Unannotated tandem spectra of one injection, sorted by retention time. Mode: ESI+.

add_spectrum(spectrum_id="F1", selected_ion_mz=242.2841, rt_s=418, data=[(121.1017, 81), (125.0881, 129), (131.0021, 99), (242.2860, 1000)])

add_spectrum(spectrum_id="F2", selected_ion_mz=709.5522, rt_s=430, data=[(89.0601, 72), (133.0870, 109), (177.1138, 52), (339.3278, 1000), (340.3314, 219)])

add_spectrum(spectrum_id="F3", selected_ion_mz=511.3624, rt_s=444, data=[(97.1011, 64), (98.9839, 47), (111.1179, 39), (115.1140, 42), (134.0895, 32), (142.0262, 77), (170.1055, 34), (226.1830, 34), (228.2046, 32), (230.2015, 39), (256.2796, 49), (275.2010, 33), (299.3056, 52), (303.2696, 32), (311.1258, 32), (331.3364, 30), (369.3530, 32), (408.1326, 30), (434.2901, 33), (508.1183, 44), (509.4989, 30), (511.3600, 1000)])

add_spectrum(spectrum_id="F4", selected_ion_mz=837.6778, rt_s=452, data=[(81.0698, 16), (87.0438, 6), (123.1192, 8), (135.1131, 6), (214.1434, 11), (311.2947, 84), (312.2963, 43), (595.4799, 18), (596.4780, 8), (655.4896, 17), (656.5003, 7), (715.5176, 10), (775.5326, 22), (776.5559, 7), (833.5734, 10), (833.7252, 25), (834.5772, 19), (834.7268, 13), (835.4663, 19), (835.5559, 143), (836.0291, 11), (837.6786, 1000)])

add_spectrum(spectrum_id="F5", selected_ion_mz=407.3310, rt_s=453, data=[(81.0722, 190), (95.0835, 67), (98.9847, 659), (107.0872, 67), (116.9961, 121), (135.0296, 121), (135.1181, 88), (145.0641, 100), (149.0486, 84), (154.0557, 81), (163.1493, 77), (164.0611, 67), (175.1466, 70), (218.2006, 121), (233.1937, 74), (263.2778, 72), (309.2518, 100), (323.2737, 84), (356.3403, 77), (402.8436, 97), (405.3178, 348), (407.3351, 1000)])

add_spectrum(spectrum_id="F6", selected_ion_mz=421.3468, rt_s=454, data=[(95.0882, 52), (98.9846, 1000), (111.1225, 51), (158.0897, 66), (195.1217, 49), (205.1149, 51), (227.1924, 65), (266.1761, 44), (267.1689, 41), (309.2438, 42), (364.3106, 41), (383.3761, 43), (419.2869, 64), (419.3340, 196), (421.3435, 61)])

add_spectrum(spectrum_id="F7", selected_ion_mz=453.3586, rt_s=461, data=[(80.9737, 68), (89.0599, 59), (98.9848, 781), (116.9954, 266), (128.0627, 43), (133.0849, 71), (153.0915, 47), (184.1353, 57), (207.1452, 45), (219.1133, 50), (249.1697, 47), (267.1641, 56), (271.2774, 43), (286.2693, 59), (289.1503, 97), (307.2650, 56), (312.2986, 59), (379.2381, 45), (399.4073, 56), (434.4105, 56), (435.3678, 52), (453.3585, 1000)])

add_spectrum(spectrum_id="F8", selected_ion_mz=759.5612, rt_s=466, data=[(89.0603, 26), (108.0844, 16), (117.0958, 25), (135.1149, 20), (162.1333, 15), (184.0761, 17), (186.1251, 19), (287.1512, 18), (309.1453, 18), (367.3544, 40), (368.3664, 19), (369.3680, 18), (419.2183, 21), (421.3151, 24), (457.4375, 19), (583.6268, 18), (755.5311, 18), (755.6096, 26), (756.6019, 32), (756.6849, 16), (757.5499, 52), (759.5583, 1000)])

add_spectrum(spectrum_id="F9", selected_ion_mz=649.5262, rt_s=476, data=[(89.0605, 41), (133.0860, 51), (171.1422, 48), (264.2665, 69), (367.3579, 1000), (368.3617, 239), (509.4588, 133), (510.4613, 58), (647.4358, 66)])

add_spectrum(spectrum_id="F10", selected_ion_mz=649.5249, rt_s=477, data=[(89.0603, 130), (133.0872, 42), (264.2691, 51), (367.3589, 1000), (368.3640, 217), (509.4580, 105), (647.4417, 67)])

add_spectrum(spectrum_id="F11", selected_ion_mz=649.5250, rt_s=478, data=[(264.2708, 74), (367.3565, 1000), (368.3604, 150), (509.4560, 125), (632.6467, 49), (647.4342, 54)])

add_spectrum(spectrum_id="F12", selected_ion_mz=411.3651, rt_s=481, data=[(83.0897, 118), (96.0890, 53), (109.1035, 110), (110.1090, 59), (113.1349, 59), (145.1015, 74), (149.1346, 83), (157.1056, 59), (163.1454, 51), (175.1160, 53), (207.2094, 54), (275.2738, 57), (283.2404, 54), (289.2958, 68), (301.1664, 51), (359.3632, 97), (361.3961, 62), (378.3301, 68), (396.4094, 53), (396.4290, 62), (409.3500, 1000), (411.3693, 434)])

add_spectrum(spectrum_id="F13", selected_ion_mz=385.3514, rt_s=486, data=[(81.0708, 39), (83.0878, 113), (99.1192, 53), (109.0635, 52), (109.1040, 62), (137.1307, 53), (159.1223, 57), (183.1201, 45), (207.2070, 55), (214.0867, 57), (217.1601, 32), (225.1695, 53), (240.2357, 49), (288.1053, 44), (298.1653, 96), (321.2248, 53), (338.3496, 53), (345.2064, 49), (367.3347, 32), (383.2663, 31), (383.3375, 180), (385.3489, 1000)])

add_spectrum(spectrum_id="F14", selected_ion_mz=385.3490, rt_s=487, data=[(97.1023, 97), (136.0444, 80), (137.1351, 100), (161.0991, 72), (177.1591, 42), (179.1464, 70), (192.0897, 62), (231.1773, 62), (233.1368, 62), (241.2026, 30), (245.1542, 90), (273.2184, 70), (287.1666, 52), (315.2139, 90), (317.2483, 55), (324.3246, 45), (338.3415, 97), (341.1921, 90), (381.8507, 65), (383.2602, 42), (383.3320, 294), (385.3495, 1000)])

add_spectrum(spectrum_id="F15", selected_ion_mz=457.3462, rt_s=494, data=[(144.0895, 93), (148.1226, 82), (199.1799, 75), (202.2111, 77), (216.0955, 101), (217.1006, 80), (219.1729, 52), (246.2165, 103), (289.1535, 62), (299.1852, 70), (317.0209, 52), (330.1704, 77), (341.3252, 67), (342.2819, 103), (397.3473, 64), (411.3981, 126), (437.4090, 82), (443.3610, 62), (455.1734, 57), (455.3383, 113), (455.5130, 67), (457.3450, 1000)])

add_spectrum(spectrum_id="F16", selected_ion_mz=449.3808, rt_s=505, data=[(85.0637, 62), (95.0880, 81), (97.0994, 67), (98.9853, 1000), (107.0840, 100), (110.1125, 70), (113.0456, 64), (123.1178, 79), (131.0866, 113), (137.0453, 59), (137.1273, 73), (149.0334, 65), (149.1352, 68), (177.0764, 68), (189.0801, 61), (283.2710, 76), (291.3382, 61), (427.3428, 72), (431.3601, 59), (447.2924, 76), (447.3667, 922), (449.3773, 548)])

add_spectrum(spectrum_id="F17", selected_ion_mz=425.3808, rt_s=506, data=[(85.1008, 46), (93.0714, 41), (95.0880, 242), (99.0468, 63), (105.0665, 42), (109.1023, 65), (123.1192, 125), (140.1545, 60), (159.0816, 53), (171.0773, 42), (171.1234, 60), (175.1100, 53), (179.1835, 45), (189.1316, 43), (202.1150, 45), (207.2155, 48), (245.1624, 42), (317.3148, 43), (423.1994, 53), (423.3018, 81), (423.3645, 1000), (425.3829, 835)])

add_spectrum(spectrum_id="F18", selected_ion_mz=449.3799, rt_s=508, data=[(80.9775, 52), (81.0717, 135), (82.9888, 112), (85.1025, 134), (98.9864, 620), (107.0902, 60), (109.1057, 67), (116.9924, 96), (123.1151, 51), (127.1515, 59), (131.0867, 68), (147.1152, 112), (163.1448, 68), (221.1382, 51), (223.1497, 55), (245.2421, 60), (331.2447, 55), (338.2539, 52), (342.3199, 57), (360.0565, 55), (447.3679, 1000), (449.3824, 696)])

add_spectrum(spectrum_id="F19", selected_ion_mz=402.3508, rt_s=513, data=[(82.0731, 68), (83.0876, 73), (85.1024, 49), (93.0363, 46), (94.0412, 46), (101.0950, 49), (135.9275, 57), (136.0500, 78), (137.0601, 468), (147.0707, 58), (150.0684, 57), (151.0748, 86), (162.0749, 57), (163.0781, 64), (177.0936, 145), (184.0294, 51), (191.1065, 86), (317.0941, 50), (383.3472, 50), (400.2755, 49), (400.3642, 313), (402.3517, 1000)])

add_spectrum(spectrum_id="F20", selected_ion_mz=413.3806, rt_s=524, data=[(95.0888, 148), (97.0614, 57), (109.0662, 104), (111.1140, 91), (126.1375, 58), (141.1653, 62), (145.1021, 63), (158.0863, 78), (159.8078, 58), (177.1113, 58), (179.1777, 65), (185.1317, 63), (190.1668, 55), (191.0850, 84), (191.1523, 73), (269.2415, 73), (293.2505, 55), (301.2666, 81), (333.0786, 67), (396.4218, 91), (411.3647, 708), (413.3810, 1000)])

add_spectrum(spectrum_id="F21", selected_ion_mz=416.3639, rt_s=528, data=[(123.0829, 102), (135.0818, 71), (150.0684, 77), (151.0762, 1000), (152.0783, 73), (164.0829, 45), (177.0903, 170), (191.1077, 130), (205.1231, 83), (396.4237, 62), (414.3819, 155), (414.4420, 52), (416.3644, 768)])

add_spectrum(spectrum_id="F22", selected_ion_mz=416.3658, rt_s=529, data=[(95.0853, 37), (122.0743, 37), (123.0818, 50), (150.0682, 76), (151.0763, 900), (152.0823, 80), (165.0878, 39), (177.0922, 150), (191.1071, 194), (192.1142, 38), (205.1236, 57), (396.4201, 46), (414.3881, 100), (416.3657, 1000)])

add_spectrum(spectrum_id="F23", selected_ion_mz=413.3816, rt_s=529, data=[(81.0702, 47), (83.0872, 58), (95.0837, 49), (108.0567, 44), (109.0650, 43), (123.0835, 78), (135.0823, 49), (150.0696, 91), (151.0762, 1000), (163.0756, 49), (165.0916, 40), (177.0907, 104), (191.1057, 209), (205.1206, 103), (411.3665, 176), (413.3823, 487)])

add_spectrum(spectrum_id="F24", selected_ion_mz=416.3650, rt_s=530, data=[(123.0797, 64), (150.0678, 99), (151.0759, 772), (152.0806, 80), (177.0915, 75), (191.1081, 165), (205.1235, 43), (414.3864, 42), (416.3646, 1000)])

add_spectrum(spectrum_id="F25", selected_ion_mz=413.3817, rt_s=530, data=[(79.0557, 44), (85.1025, 41), (122.0741, 113), (123.0817, 74), (151.0760, 1000), (152.0795, 79), (177.0912, 252), (191.1064, 137), (205.1241, 92), (411.3642, 136), (413.3842, 336)])

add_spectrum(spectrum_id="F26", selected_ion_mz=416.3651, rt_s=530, data=[(122.0736, 40), (123.0815, 30), (135.0810, 30), (150.0688, 103), (151.0760, 732), (152.0818, 55), (177.0917, 136), (191.1077, 159), (205.1239, 42), (396.4233, 35), (414.3860, 63), (414.4317, 31), (416.3653, 1000)])

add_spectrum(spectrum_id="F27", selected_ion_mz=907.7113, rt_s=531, data=[(227.2008, 74), (255.2330, 1000), (256.2362, 139), (283.2641, 946), (284.2685, 186), (311.2955, 114)])

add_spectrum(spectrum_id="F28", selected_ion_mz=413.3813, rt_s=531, data=[(123.0801, 80), (135.0829, 42), (150.0673, 49), (151.0758, 1000), (161.0607, 43), (176.0848, 44), (177.0902, 116), (191.1073, 159), (205.1205, 79), (411.3702, 123), (413.3810, 429)])

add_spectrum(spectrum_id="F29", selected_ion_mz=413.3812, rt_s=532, data=[(81.0693, 41), (123.0809, 148), (123.1204, 41), (135.0793, 97), (150.0698, 95), (151.0750, 1000), (152.0809, 85), (159.1184, 54), (176.0861, 40), (177.0930, 124), (191.1082, 188), (201.1627, 49), (396.4203, 91), (411.3667, 266), (413.3869, 588)])

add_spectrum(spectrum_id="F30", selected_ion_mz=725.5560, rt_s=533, data=[(81.0680, 21), (87.0407, 22), (89.0584, 43), (99.0431, 19), (108.0853, 21), (109.1039, 18), (133.0879, 71), (147.1042, 23), (158.1272, 26), (163.1526, 22), (175.1291, 24), (227.2020, 28), (264.1468, 23), (283.2651, 19), (311.2961, 71), (313.3086, 21), (536.3726, 19), (578.4306, 22), (601.4146, 19), (704.7333, 26), (721.7334, 19), (725.5573, 1000)])

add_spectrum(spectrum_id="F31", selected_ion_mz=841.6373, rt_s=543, data=[(117.0904, 14), (175.1336, 9), (255.2309, 42), (256.2374, 29), (283.2653, 47), (284.2685, 37), (311.2929, 22), (312.2997, 7), (339.3268, 20), (367.3609, 9), (613.4290, 5), (682.6311, 8), (837.6924, 32), (838.6938, 15), (839.6938, 6), (841.6393, 1000)])

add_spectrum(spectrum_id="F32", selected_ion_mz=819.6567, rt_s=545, data=[(227.2009, 155), (255.2323, 950), (256.2363, 153), (283.2636, 1000), (284.2672, 142), (311.2945, 156), (312.2968, 44)])

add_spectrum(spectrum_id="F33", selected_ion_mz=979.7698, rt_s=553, data=[(255.2327, 126), (283.2639, 1000), (284.2687, 188), (311.2952, 133)])

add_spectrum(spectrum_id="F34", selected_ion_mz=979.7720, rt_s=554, data=[(255.2325, 199), (283.2645, 1000), (284.2665, 184), (311.2964, 168)])

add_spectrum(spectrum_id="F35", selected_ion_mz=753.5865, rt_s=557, data=[(85.1015, 14), (117.0944, 23), (119.0844, 14), (137.0447, 13), (143.0786, 14), (149.1355, 13), (160.9885, 12), (187.1030, 16), (199.1771, 13), (255.2264, 28), (257.2140, 13), (283.2699, 12), (311.2922, 31), (499.3546, 14), (657.8223, 17), (663.4432, 14), (692.5733, 30), (693.3568, 11), (720.5865, 12), (750.6567, 11), (751.6319, 22), (753.5862, 1000)])

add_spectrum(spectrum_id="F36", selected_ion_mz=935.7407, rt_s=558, data=[(255.2340, 141), (283.2641, 1000), (284.2675, 176), (311.2952, 89)])

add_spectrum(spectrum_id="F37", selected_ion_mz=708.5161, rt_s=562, data=[(175.1547, 41), (327.0814, 204), (363.1834, 54), (383.1467, 139), (439.2070, 236), (454.2889, 49), (463.4732, 48), (495.2700, 437), (496.2768, 188), (551.3375, 152), (607.3918, 320), (608.3983, 96), (663.4547, 1000), (664.4578, 330), (665.4634, 85), (692.5640, 56), (708.5076, 246)])

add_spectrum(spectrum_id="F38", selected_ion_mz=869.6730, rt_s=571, data=[(283.2625, 39), (284.2662, 15), (286.2711, 6), (311.2964, 21), (312.3005, 7), (445.2042, 9), (446.2094, 7), (456.9047, 7), (460.2308, 20), (461.2374, 9), (462.2310, 7), (505.2245, 8), (533.2565, 23), (534.2597, 23), (592.2619, 11), (593.2761, 45), (594.2859, 8), (613.2072, 7), (613.4160, 6), (865.7194, 29), (866.7144, 28), (869.6731, 1000)])

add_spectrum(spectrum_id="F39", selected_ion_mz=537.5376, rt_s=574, data=[(281.2986, 343), (282.2798, 1000), (283.2827, 246), (299.3060, 861), (537.5392, 533)])

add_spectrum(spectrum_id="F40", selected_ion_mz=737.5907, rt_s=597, data=[(87.0435, 9), (113.0591, 10), (121.1077, 12), (184.0696, 13), (207.1695, 7), (283.2638, 14), (284.2647, 8), (311.2172, 6), (311.3001, 6), (481.3395, 14), (482.3656, 9), (704.6752, 6), (716.7075, 9), (723.0698, 8), (724.6115, 6), (730.4463, 8), (734.5784, 9), (734.6476, 7), (734.7899, 11), (735.4625, 14), (735.5321, 16), (737.5895, 1000)])

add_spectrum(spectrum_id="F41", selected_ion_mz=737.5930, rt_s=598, data=[(87.0435, 6), (244.2198, 7), (252.2694, 5), (268.2721, 6), (283.2682, 20), (284.2678, 11), (308.8004, 6), (311.3008, 5), (315.0585, 6), (338.3446, 5), (453.3195, 6), (466.2790, 5), (481.3497, 9), (614.4865, 5), (701.7026, 6), (708.5906, 6), (710.2725, 6), (733.6617, 6), (735.4410, 7), (735.5430, 11), (737.5911, 1000)])

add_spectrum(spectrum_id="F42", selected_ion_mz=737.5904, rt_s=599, data=[(283.2640, 23), (309.2802, 6), (735.4525, 20), (737.5896, 1000)])

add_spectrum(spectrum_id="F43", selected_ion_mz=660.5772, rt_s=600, data=[(95.0809, 22), (109.1044, 30), (126.1317, 41), (156.1009, 24), (185.1307, 41), (250.2600, 31), (264.2790, 45), (307.2640, 70), (309.2824, 58), (310.2856, 49), (356.2934, 28), (380.3315, 339), (381.3392, 130), (387.3546, 24), (396.3366, 27), (440.2765, 28), (628.6489, 27), (646.6557, 28), (657.3629, 21), (657.6000, 22), (658.6448, 25), (660.5735, 1000)])

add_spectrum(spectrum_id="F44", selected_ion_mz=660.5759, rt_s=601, data=[(81.0720, 23), (133.1039, 51), (135.1162, 27), (218.0245, 18), (221.1507, 20), (250.2560, 85), (264.2706, 54), (282.2744, 20), (307.2695, 60), (309.2375, 18), (309.2763, 46), (380.3329, 330), (381.3366, 170), (382.3347, 37), (523.4669, 18), (646.6536, 47), (657.3602, 18), (657.4406, 26), (657.5858, 26), (658.4612, 17), (658.5593, 19), (660.5726, 1000)])

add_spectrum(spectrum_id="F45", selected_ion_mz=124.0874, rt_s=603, data=[(123.0937, 239), (124.0878, 1000)])

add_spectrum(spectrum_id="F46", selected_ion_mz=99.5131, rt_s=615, data=[(88.0056, 410), (92.9485, 52), (95.1216, 114), (96.0063, 137), (97.0109, 1000), (97.1065, 77), (98.0065, 60)])

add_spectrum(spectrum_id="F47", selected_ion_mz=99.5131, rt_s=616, data=[(79.0010, 182), (87.0052, 577), (88.0027, 1000), (90.9471, 127), (92.9488, 323), (96.0115, 245), (96.0286, 191), (96.0592, 86), (97.0097, 877), (98.0112, 309)])

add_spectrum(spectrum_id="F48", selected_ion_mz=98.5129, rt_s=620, data=[(86.0127, 53), (87.0050, 677), (88.0053, 43), (88.0245, 49), (89.0041, 60), (95.0123, 165), (96.0093, 1000), (97.0127, 134)])

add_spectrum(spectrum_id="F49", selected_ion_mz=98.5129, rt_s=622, data=[(87.0046, 636), (89.0048, 100), (95.0118, 151), (96.0087, 1000), (97.0093, 333)])

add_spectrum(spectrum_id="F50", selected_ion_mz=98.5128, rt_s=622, data=[(87.0053, 1000), (87.0747, 62), (88.9434, 89), (90.9506, 86), (96.0087, 935)])

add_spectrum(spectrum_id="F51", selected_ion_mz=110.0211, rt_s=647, data=[(86.0073, 136), (87.0052, 1000), (95.0124, 300), (96.0111, 761), (99.0119, 399), (104.0202, 202), (105.0119, 239)])

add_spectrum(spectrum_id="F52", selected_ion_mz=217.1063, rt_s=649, data=[(87.0426, 62), (92.8997, 118), (110.9155, 75), (115.9736, 129), (117.9696, 94), (125.0929, 86), (128.9492, 64), (130.9708, 131), (131.9460, 43), (142.9666, 62), (151.9363, 80), (153.9429, 86), (159.0012, 75), (171.9166, 80), (174.9926, 91), (176.9306, 54), (217.1036, 1000)])

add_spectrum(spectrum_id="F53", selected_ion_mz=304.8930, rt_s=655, data=[(143.8601, 163), (180.8910, 480), (190.8815, 238), (191.8777, 185), (197.8900, 264), (198.8973, 247), (208.8845, 339), (215.9020, 440), (216.9038, 154), (226.8939, 771), (227.8838, 181), (234.8971, 163), (245.8983, 159), (253.8826, 652), (263.9072, 317), (265.9589, 159), (274.9047, 181), (276.8990, 348), (280.8673, 1000), (281.9055, 229), (282.9168, 207), (303.1983, 159)])

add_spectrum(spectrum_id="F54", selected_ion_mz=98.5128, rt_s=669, data=[(86.0057, 162), (87.0049, 1000), (88.0065, 112), (96.0107, 806)])

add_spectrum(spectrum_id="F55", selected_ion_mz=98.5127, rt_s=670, data=[(86.0053, 137), (86.8742, 63), (87.0062, 725), (96.0105, 1000)])

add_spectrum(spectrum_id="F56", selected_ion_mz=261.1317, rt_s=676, data=[(131.9289, 710), (166.9846, 710), (169.9395, 1000), (211.8909, 737), (237.9504, 1000), (242.9982, 974), (245.1028, 447), (245.2626, 368), (257.1064, 632)])

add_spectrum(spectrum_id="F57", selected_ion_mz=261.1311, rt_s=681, data=[(151.0184, 100), (164.1209, 85), (164.9862, 170), (197.1540, 80), (200.1983, 83), (228.1481, 90), (261.1332, 1000)])

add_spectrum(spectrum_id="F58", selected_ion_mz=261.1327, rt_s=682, data=[(86.0622, 71), (136.9301, 140), (203.1165, 100), (206.8682, 87), (208.8764, 106), (261.1310, 1000)])

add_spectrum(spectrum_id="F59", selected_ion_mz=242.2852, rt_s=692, data=[(85.1007, 99), (122.0248, 36), (135.1126, 88), (175.0364, 71), (200.1552, 74), (200.9720, 101), (202.2125, 88), (217.1771, 121), (242.2871, 1000)])

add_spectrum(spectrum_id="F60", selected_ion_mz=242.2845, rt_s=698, data=[(85.0996, 300), (199.1090, 119), (220.9075, 122), (242.2860, 1000)])

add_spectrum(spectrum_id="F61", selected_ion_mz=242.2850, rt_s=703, data=[(85.1024, 84), (99.1122, 89), (127.1475, 89), (141.1269, 122), (200.8679, 114), (205.1170, 62), (242.2884, 1000)])

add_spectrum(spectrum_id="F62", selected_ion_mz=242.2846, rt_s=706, data=[(85.0908, 474), (113.1310, 869), (122.1038, 1000), (220.8757, 842)])

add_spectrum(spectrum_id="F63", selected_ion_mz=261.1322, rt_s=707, data=[(183.0839, 96), (208.8821, 38), (261.1288, 1000)])

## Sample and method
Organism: Homo sapiens
Acquired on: maXis
Sample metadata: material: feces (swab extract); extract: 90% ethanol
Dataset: AMG 500 09202016
